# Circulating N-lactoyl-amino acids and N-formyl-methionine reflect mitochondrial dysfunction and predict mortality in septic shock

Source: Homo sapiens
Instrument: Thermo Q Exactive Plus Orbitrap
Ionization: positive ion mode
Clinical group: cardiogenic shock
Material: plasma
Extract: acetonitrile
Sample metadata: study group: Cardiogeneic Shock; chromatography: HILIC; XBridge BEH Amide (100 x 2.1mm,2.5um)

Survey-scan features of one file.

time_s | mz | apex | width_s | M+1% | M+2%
219 | 395.047 | 3.9e5 | 20 | - | -
219 | 283.050 | 3.4e5 | 19 | - | -
219 | 450.047 | 3.4e5 | 16 | - | -
219 | 389.056 | 3.3e5 | 19 | - | -
219 | 148.043 | 3.1e5 | 6 | - | -
219 | 707.075 | 3.1e5 | 23 | - | -
219 | 552.059 | 2.6e5 | 24 | - | -
219 | 181.037 | 2.1e5 | 20 | - | -
219 | 495.062 | 1.9e5 | 15 | - | -
219 | 283.007 | 1.6e5 | 11 | - | -
219 | 79.228 | 1.6e5 | 20 | - | -
219 | 660.063 | 1.4e5 | 20 | - | -
219 | 607.058 | 1.3e5 | 26 | - | -
219 | 79.006 | 1.3e5 | 18 | - | -
219 | 397.044 | 1.2e5 | 20 | - | -
219 | 101.071 | 1.2e5 | 75 | - | -
219 | 555.055 | 1.2e5 | 15 | - | -
219 | 289.041 | 1.2e5 | 20 | - | -
219 | 605.061 | 1.2e5 | 21 | - | -
219 | 79.450 | 1.1e5 | 10 | - | -
219 | 170.045 | 1.1e5 | 5 | - | -
219 | 658.065 | 1.1e5 | 25 | - | -
219 | 550.061 | 1.1e5 | 20 | - | -
219 | 92.057 | 9.7e4 | 5 | - | -
219 | 219.113 | 8.5e4 | 6 | - | -
219 | 452.044 | 8.4e4 | 20 | - | -
219 | 556.053 | 8.3e4 | 20 | - | -
219 | 653.353 | 7.7e4 | 6 | - | -
219 | 505.047 | 7.2e4 | 20 | - | -
219 | 445.053 | 7.1e4 | 20 | - | -
219 | 609.055 | 6.7e4 | 15 | - | -
219 | 341.044 | 6.5e4 | 20 | - | -
219 | 873.074 | 6.5e4 | 19 | - | -
219 | 872.075 | 6.4e4 | 24 | - | -
219 | 79.672 | 6.3e4 | 21 | - | -
219 | 78.784 | 5.5e4 | 19 | - | -
219 | 723.051 | 5.5e4 | 18 | - | -
219 | 664.057 | 4.9e4 | 10 | - | -
219 | 95.013 | 4.5e4 | 5 | - | -
219 | 821.069 | 3.9e4 | 19 | - | -
219 | 413.155 | 3.9e4 | 5 | - | -
219 | 611.052 | 3.4e4 | 14 | - | -
219 | 383.330 | 3.3e4 | 6 | - | -
219 | 312.547 | 3.1e4 | 16 | - | -
219 | 558.049 | 3.1e4 | 9 | - | -
219 | 346.038 | 3.0e4 | 14 | - | -
219 | 399.041 | 2.9e4 | 13 | - | -
219 | 420.550 | 2.8e4 | 13 | - | -
220 | 247.108 | 6.6e5 | 6 | 13 | -
220 | 147.076 | 5.2e5 | 6 | - | -
220 | 136.076 | 4.0e5 | 6 | - | -
220 | 287.044 | 3.3e5 | 19 | - | -
220 | 266.116 | 2.7e5 | 7 | - | -
220 | 83.060 | 2.3e5 | 68 | - | -
220 | 721.054 | 1.9e5 | 21 | - | -
220 | 553.058 | 1.6e5 | 20 | - | -
220 | 205.064 | 1.6e5 | 6 | - | -
220 | 171.076 | 1.5e5 | 5 | - | -
220 | 304.129 | 1.5e5 | 5 | - | -
220 | 285.005 | 1.4e5 | 10 | - | -
220 | 201.077 | 1.2e5 | 6 | - | -
220 | 232.043 | 1.2e5 | 21 | - | -
220 | 147.065 | 1.1e5 | 11 | - | -
220 | 874.074 | 8.7e4 | 13 | 67 | 47
220 | 73.076 | 8.3e4 | 57 | - | -
220 | 656.069 | 7.7e4 | 11 | - | -
220 | 337.050 | 7.5e4 | 19 | - | -
220 | 447.050 | 7.1e4 | 18 | - | -
220 | 316.096 | 6.2e4 | 9 | - | -
220 | 603.064 | 5.5e4 | 19 | 61 | -
220 | 71.060 | 4.7e4 | 53 | - | -
220 | 128.045 | 4.7e4 | 36 | - | -
220 | 365.550 | 4.5e4 | 5 | - | -
220 | 265.981 | 3.9e4 | 9 | - | -
220 | 267.979 | 3.3e4 | 10 | - | -
220 | 343.041 | 2.8e4 | 19 | - | -
222 | 372.222 | 6.7e5 | 5 | - | -
222 | 319.165 | 4.7e5 | 9 | 20 | -
222 | 416.249 | 3.3e5 | 5 | - | -
222 | 158.154 | 2.9e5 | 5 | - | -
222 | 460.275 | 2.1e5 | 5 | - | -
222 | 237.134 | 1.5e5 | 9 | - | -
222 | 504.300 | 1.1e5 | 5 | - | -
222 | 302.123 | 1.1e5 | 7 | - | -
222 | 207.113 | 8.2e4 | 10 | - | -
222 | 217.107 | 7.8e4 | 14 | - | -
222 | 220.027 | 7.4e4 | 5 | - | -
222 | 141.999 | 7.1e4 | 10 | - | -
222 | 332.243 | 7.1e4 | 9 | - | -
222 | 319.128 | 6.7e4 | 7 | - | -
222 | 160.097 | 6.3e4 | 4 | - | -
222 | 301.139 | 5.5e4 | 10 | - | -
222 | 126.022 | 5.2e4 | 6 | - | -
222 | 127.050 | 5.2e4 | 42 | - | -
222 | 83.049 | 3.9e4 | 15 | - | -
222 | 76.039 | 3.9e4 | 20 | - | -
222 | 596.249 | 3.6e4 | 5 | - | -
222 | 168.065 | 3.6e4 | 5 | - | -
222 | 159.076 | 3.3e4 | 36 | - | -
222 | 167.107 | 3.0e4 | 9 | - | -
